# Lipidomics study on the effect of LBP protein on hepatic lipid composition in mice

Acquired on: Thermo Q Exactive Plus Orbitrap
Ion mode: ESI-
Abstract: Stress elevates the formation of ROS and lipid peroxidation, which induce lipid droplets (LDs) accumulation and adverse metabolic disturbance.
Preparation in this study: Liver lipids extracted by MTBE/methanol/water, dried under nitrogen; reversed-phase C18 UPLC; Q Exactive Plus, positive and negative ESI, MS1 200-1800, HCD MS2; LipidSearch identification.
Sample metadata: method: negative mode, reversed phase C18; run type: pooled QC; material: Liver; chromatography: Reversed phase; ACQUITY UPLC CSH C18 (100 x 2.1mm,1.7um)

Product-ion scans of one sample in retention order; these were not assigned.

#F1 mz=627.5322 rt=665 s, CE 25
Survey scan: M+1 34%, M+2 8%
(105.037,259), (113.862,255), (151.169,255), (301.227,301), (627.525,1000)

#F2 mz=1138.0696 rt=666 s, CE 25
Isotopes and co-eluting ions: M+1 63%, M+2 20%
(301.218,13), (528.512,28), (572.525,9), (589.536,6), (590.534,91), (845.846,6), (1120.059,16), (1138.067,1000)

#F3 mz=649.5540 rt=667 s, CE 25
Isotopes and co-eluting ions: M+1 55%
(84.008,1000), (214.103,98), (220.789,76), (315.081,76), (469.276,73), (564.539,381)

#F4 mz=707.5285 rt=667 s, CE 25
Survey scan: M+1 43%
(117.035,96), (144.905,82), (262.158,52), (279.233,1000), (280.233,69), (281.249,680), (301.200,88), (301.236,121)

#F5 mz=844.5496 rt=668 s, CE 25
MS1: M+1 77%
(168.043,42), (175.035,36), (176.006,40), (185.047,35), (279.233,396), (281.248,67), (285.258,193), (297.281,91), (301.218,128), (303.232,61), (329.249,1000), (446.307,79), (464.314,159), (776.559,663), (784.590,368), (794.575,58)

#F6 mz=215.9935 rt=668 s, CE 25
(144.008,17), (215.993,1000)

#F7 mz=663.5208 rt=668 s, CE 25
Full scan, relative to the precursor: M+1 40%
(144.900,921), (161.074,735), (161.110,794), (522.865,774), (524.126,761), (590.300,926), (617.557,1000)

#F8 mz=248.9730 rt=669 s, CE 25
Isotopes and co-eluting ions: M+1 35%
(112.985,39), (154.973,8), (248.973,1000)

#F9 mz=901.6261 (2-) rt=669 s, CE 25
(112.985,35), (152.995,274), (279.233,1000), (280.236,79), (415.226,167), (461.250,62), (489.266,32), (592.365,213), (592.867,95), (905.496,81)

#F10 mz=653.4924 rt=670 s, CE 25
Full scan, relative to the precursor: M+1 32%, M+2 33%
(88.003,1000), (162.148,288), (168.045,282), (230.200,262), (374.319,308), (447.188,296)

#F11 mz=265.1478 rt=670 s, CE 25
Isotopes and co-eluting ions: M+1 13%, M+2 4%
(96.959,57), (265.148,1000)

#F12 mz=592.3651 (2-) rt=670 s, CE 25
(152.995,321), (279.233,1000), (280.236,109), (301.209,42), (415.224,152), (461.251,35), (592.360,60), (905.498,50)

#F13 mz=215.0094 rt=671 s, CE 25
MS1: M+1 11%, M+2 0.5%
(214.961,8), (214.970,5), (215.009,1000), (215.048,5), (215.058,6), (215.128,11)

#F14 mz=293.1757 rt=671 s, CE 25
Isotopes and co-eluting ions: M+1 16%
(193.159,117), (220.146,169), (221.154,735), (236.105,1000), (249.186,65), (293.178,667)

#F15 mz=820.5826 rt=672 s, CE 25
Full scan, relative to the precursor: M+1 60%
(140.011,32), (255.233,49), (259.243,71), (269.248,57), (283.264,67), (297.280,32), (303.233,1000), (305.248,68), (333.279,36), (337.311,430), (357.279,72), (534.356,82), (752.562,56), (760.586,90), (820.586,353)

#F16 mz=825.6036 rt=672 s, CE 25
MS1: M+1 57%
(167.034,45), (179.034,16), (181.050,15), (182.058,83), (194.057,12), (219.065,49), (234.089,55), (245.080,10), (279.233,47), (287.128,41), (301.213,50), (303.232,39), (304.235,12), (435.114,11), (476.124,12), (701.950,13), (761.543,45), (793.577,331), (810.581,256), (825.605,1000)

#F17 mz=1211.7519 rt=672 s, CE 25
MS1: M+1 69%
(78.958,241), (152.995,1000), (171.006,37), (279.233,670), (280.236,55), (305.248,187), (415.226,210), (433.236,352), (441.241,34), (459.253,114), (489.264,34), (695.465,75), (721.483,185), (1211.751,533)

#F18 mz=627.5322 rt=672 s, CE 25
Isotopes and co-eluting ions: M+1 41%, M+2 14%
(144.902,454), (214.259,372), (297.229,376), (301.215,1000), (328.293,393), (507.757,513)

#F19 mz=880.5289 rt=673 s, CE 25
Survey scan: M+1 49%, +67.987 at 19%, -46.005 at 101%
(112.985,64), (281.213,32), (281.248,1000), (283.264,349), (329.248,79), (480.309,64), (744.556,987), (812.544,161), (820.574,100)

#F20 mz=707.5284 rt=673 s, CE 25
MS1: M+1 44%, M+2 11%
(80.064,62), (80.943,72), (144.905,74), (218.956,85), (271.014,71), (279.233,1000), (281.249,735), (301.215,177), (398.072,78), (430.077,75), (469.811,78)

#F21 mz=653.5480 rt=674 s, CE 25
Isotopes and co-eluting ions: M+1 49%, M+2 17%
(110.931,480), (301.207,1000), (301.239,764), (397.365,609)

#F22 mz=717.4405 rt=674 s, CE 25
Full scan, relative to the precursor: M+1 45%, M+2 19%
(99.925,119), (100.933,30), (115.920,451), (116.928,96), (154.944,38), (279.234,36), (281.249,82), (282.252,55), (379.158,438), (381.174,1000), (435.183,31), (437.200,33), (717.432,269)

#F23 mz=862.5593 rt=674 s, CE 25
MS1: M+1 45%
(259.242,64), (303.233,1000), (311.295,373), (331.265,36), (508.341,77), (794.571,652), (802.628,31), (862.562,30)

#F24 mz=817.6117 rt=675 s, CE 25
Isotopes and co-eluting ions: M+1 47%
(168.042,85), (757.623,1000), (817.607,47)

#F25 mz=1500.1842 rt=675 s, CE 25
(281.248,1000), (282.252,281), (283.264,339), (284.268,99), (301.219,66), (480.309,44), (744.555,536), (745.560,512)

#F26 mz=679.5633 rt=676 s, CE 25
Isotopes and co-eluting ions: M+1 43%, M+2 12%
(112.984,1000), (144.909,195), (265.215,175), (424.079,173), (591.007,190), (639.221,164)

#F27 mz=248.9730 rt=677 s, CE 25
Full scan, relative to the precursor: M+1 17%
(112.985,17), (248.973,1000)

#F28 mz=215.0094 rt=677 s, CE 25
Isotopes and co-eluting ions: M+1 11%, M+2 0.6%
(214.960,8), (215.009,1000), (215.048,6), (215.057,6), (215.127,10)

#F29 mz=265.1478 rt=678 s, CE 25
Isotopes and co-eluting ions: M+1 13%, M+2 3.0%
(96.959,57), (265.148,1000)

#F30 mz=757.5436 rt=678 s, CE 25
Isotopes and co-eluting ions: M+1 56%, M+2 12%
(112.985,353), (139.006,223), (200.858,238), (279.234,585), (280.235,281), (281.249,1000), (301.224,769), (329.247,431), (548.181,250), (575.632,242)

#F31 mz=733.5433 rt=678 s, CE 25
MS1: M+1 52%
(110.945,391), (116.927,393), (171.060,335), (197.238,454), (255.232,427), (279.232,1000), (301.207,517), (527.340,406)

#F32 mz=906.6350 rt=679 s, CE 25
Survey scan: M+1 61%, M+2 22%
(283.264,5), (301.213,8), (307.264,18), (770.568,21), (838.564,6), (906.635,1000)

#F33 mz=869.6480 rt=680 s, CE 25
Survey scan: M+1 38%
(112.985,257), (248.830,57), (277.810,57), (301.197,100), (301.239,207), (331.264,520), (332.266,440), (373.074,63), (809.631,1000)

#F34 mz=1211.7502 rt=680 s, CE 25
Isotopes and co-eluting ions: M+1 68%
(78.958,220), (152.995,1000), (171.005,37), (279.233,451), (301.217,99), (305.250,163), (415.226,207), (433.235,407), (459.253,81), (489.261,35), (695.467,48), (721.486,182), (1211.748,605)

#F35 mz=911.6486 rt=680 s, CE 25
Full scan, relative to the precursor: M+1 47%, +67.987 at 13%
(112.985,1000), (783.638,210), (851.633,42)

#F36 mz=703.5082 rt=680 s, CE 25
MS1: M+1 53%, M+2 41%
(75.579,889), (87.658,997), (285.175,1000), (396.805,886)

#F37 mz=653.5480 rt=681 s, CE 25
(81.855,323), (87.756,311), (114.329,399), (141.392,298), (301.211,1000), (397.835,333), (413.826,355)

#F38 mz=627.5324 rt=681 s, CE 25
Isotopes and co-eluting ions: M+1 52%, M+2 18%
(114.862,473), (298.771,483), (301.237,1000), (446.386,456), (482.310,568)

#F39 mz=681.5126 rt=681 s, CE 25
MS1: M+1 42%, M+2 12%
(113.023,253), (119.062,210), (125.096,490), (268.033,229), (279.233,293), (301.226,225), (569.057,255), (681.521,1000)

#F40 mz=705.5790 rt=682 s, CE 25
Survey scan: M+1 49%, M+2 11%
(112.985,1000), (144.906,268), (166.851,183), (178.900,178), (287.833,164), (289.732,149), (301.216,447), (467.571,160), (660.243,168)

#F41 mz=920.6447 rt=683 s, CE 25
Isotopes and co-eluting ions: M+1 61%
(110.936,32), (112.985,1000), (144.895,32), (275.778,32), (436.340,32), (742.596,32)

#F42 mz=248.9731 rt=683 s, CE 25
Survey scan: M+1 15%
(112.985,15), (248.973,1000)

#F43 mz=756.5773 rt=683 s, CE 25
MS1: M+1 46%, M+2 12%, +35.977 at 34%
(112.984,1000), (279.232,88), (301.226,45), (756.575,62)

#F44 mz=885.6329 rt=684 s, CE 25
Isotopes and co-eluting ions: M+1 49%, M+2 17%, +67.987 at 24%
(112.985,1000), (241.012,35), (283.264,52), (301.240,35), (303.233,41), (305.249,107), (306.251,70), (311.295,43), (333.280,37), (419.256,35), (757.621,234), (825.617,173)

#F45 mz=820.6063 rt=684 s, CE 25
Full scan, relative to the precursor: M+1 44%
(168.041,60), (255.232,329), (269.248,144), (283.264,184), (297.279,168), (303.233,140), (337.311,71), (357.279,86), (758.631,65), (759.634,87), (760.625,1000), (788.423,32)

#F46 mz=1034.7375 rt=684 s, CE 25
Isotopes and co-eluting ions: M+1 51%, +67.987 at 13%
(89.023,102), (101.023,183), (113.023,159), (143.034,77), (161.044,150), (179.055,264), (301.225,194), (420.383,74), (440.401,64), (988.522,97), (988.730,1000)

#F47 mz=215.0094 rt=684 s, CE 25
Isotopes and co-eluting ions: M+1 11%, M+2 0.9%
(214.961,6), (215.009,1000), (215.059,9), (215.128,12)

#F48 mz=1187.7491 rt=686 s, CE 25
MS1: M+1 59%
(78.958,204), (152.995,1000), (171.006,57), (279.233,494), (280.237,52), (281.248,117), (415.226,223), (433.236,257), (434.239,47), (435.251,169), (695.465,126), (697.480,146), (1187.749,574)

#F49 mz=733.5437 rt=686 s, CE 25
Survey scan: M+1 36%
(77.991,275), (118.912,285), (173.819,324), (255.234,597), (269.250,842), (270.252,549), (274.338,326), (281.249,1000), (283.266,343), (284.265,322), (301.229,929), (305.248,626)

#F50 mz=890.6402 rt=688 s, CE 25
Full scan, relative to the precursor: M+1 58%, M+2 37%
(98.959,36), (98.967,7), (301.204,6), (301.243,6), (890.640,1000)

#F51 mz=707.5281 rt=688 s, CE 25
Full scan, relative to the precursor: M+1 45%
(113.023,483), (255.231,674), (279.230,801), (281.249,560), (289.980,422), (301.202,857), (301.242,1000), (371.009,469)
